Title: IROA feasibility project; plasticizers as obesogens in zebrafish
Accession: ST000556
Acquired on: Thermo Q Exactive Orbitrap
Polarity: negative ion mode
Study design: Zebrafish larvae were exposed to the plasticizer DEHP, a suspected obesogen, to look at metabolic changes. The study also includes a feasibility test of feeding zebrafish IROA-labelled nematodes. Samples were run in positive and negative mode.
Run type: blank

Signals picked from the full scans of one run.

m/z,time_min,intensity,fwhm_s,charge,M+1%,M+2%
245.041,6.54,1.0e4,1,-,-,-
196.036,6.55,1.9e4,21,-,-,-
87.008,6.55,7.9e4,82,-,-,-
96.009,6.55,6.8e4,29,-,-,-
126.019,6.55,5.3e4,69,-,-,-
162.040,6.55,1.8e4,9,-,-,-
224.031,6.55,1.3e4,5,-,-,-
199.937,6.55,1.2e4,2,-,-,-
113.016,6.55,1.0e4,4,-,-,-
129.031,6.55,8.3e4,78,-,-,-
153.030,6.55,7.1e4,75,-,-,-
144.030,6.55,6.6e4,77,-,-,-
214.047,6.55,1.9e4,19,-,-,-
189.052,6.55,1.7e4,5,-,-,-
172.025,6.55,1.5e4,8,-,-,-
127.015,6.56,6.0e4,100,-,-,-
175.036,6.56,2.0e4,23,-,-,-
115.051,6.56,1.8e4,23,-,-,-
121.986,6.56,1.5e4,4,-,-,-
156.030,6.56,1.3e4,1,-,-,-
201.051,6.56,1.7e4,23,-,-,-
198.917,6.56,1.1e4,2,-,-,-
210.972,6.56,9.8e3,2,-,-,-
136.932,6.57,2.2e4,106,-,-,-
144.992,6.57,1.6e4,1,-,-,-
174.041,6.57,1.2e4,4,-,-,-
129.019,6.57,1.2e4,2,-,-,-
294.884,6.57,8.8e3,2,-,-,-
91.030,6.59,1.8e4,17,-,-,-
71.013,6.59,9.3e3,3,-,-,-
151.062,6.60,9.6e3,2,-,-,-
154.898,6.60,9.6e3,3,-,-,-
115.040,6.60,9.1e3,7,-,-,-
88.965,6.60,6.6e4,5,-,-,-
530.878,6.60,1.3e4,4,-,-,-
138.039,6.60,1.1e4,1,-,-,-
248.909,6.60,8.9e3,3,-,-,-
238.047,6.61,1.2e4,2,-,-,-
171.041,6.62,8.3e4,73,-,-,-
92.007,6.62,7.6e4,9,-,-,-
82.971,6.62,1.7e4,2,-,-,-
143.009,6.62,1.5e4,2,-,-,-
124.004,6.62,1.4e4,5,-,-,-
112.989,6.62,3.6e4,11,-,-,-
127.999,6.62,2.0e4,7,-,-,-
165.030,6.62,1.1e4,3,-,-,-
100.985,6.62,1.5e4,5,-,-,-
195.986,6.62,1.0e4,1,-,-,-
288.048,6.62,8.7e3,2,-,-,-
113.017,6.63,1.1e4,3,-,-,-
173.056,6.64,2.1e4,58,-,-,-
96.009,6.65,7.1e4,35,-,-,-
89.075,6.65,5.8e4,1,-,-,-
88.901,6.65,3.6e4,1,-,-,-
91.094,6.65,1.2e4,2,-,-,-
257.053,6.65,8.9e3,10,-,-,-
186.002,6.66,8.8e3,2,-,-,-
97.012,6.67,9.5e3,1,-,-,-
210.998,6.67,1.1e4,2,-,-,-
130.998,6.67,9.4e3,2,-,-,-
299.063,6.68,1.2e4,2,-,-,-
172.036,6.68,9.7e3,2,-,-,-
109.986,6.68,1.3e4,4,-,-,-
202.047,6.68,1.1e4,2,-,-,-
89.075,6.69,7.2e4,3,-,-,-
256.057,6.69,1.6e4,8,-,-,-
113.110,6.69,1.4e4,2,-,-,-
91.093,6.69,1.4e4,2,-,-,-
88.901,6.69,3.9e4,1,-,-,-
165.041,6.69,1.2e4,3,-,-,-
374.911,6.70,9.9e3,2,-,-,-
127.996,6.70,1.3e4,4,-,-,-
90.980,6.70,1.3e4,7,-,-,-
88.965,6.70,5.9e4,4,-,-,-
88.899,6.70,5.5e4,1,-,-,-
90.912,6.70,1.2e4,2,-,-,-
269.855,6.70,9.9e3,2,-,-,-
112.859,6.70,9.7e3,2,-,-,-
143.046,6.71,5.7e4,83,-,-,-
89.024,6.71,3.5e4,29,-,-,-
200.934,6.71,1.2e4,6,-,-,-
256.902,6.71,1.4e4,4,-,-,-
139.999,6.71,8.9e3,5,-,-,-
271.068,6.71,8.9e3,19,-,-,-
92.007,6.72,7.8e4,5,-,-,-
210.052,6.72,2.6e4,59,-,-,-
115.004,6.72,1.1e4,2,-,-,-
251.079,6.72,9.0e3,2,-,-,-
86.024,6.72,6.0e4,95,-,-,-
112.989,6.73,4.2e4,8,-,-,-
186.052,6.73,2.4e4,52,-,-,-
254.042,6.73,1.7e4,5,-,-,-
136.015,6.73,1.5e4,10,-,-,-
100.985,6.73,1.2e4,3,-,-,-
240.063,6.73,1.1e4,2,-,-,-
145.025,6.73,3.6e4,65,-,-,-
105.019,6.73,2.8e4,63,-,-,-
133.052,6.73,9.0e3,4,-,-,-
114.031,6.73,8.8e3,3,-,-,-
85.012,6.73,1.4e4,1,-,-,-
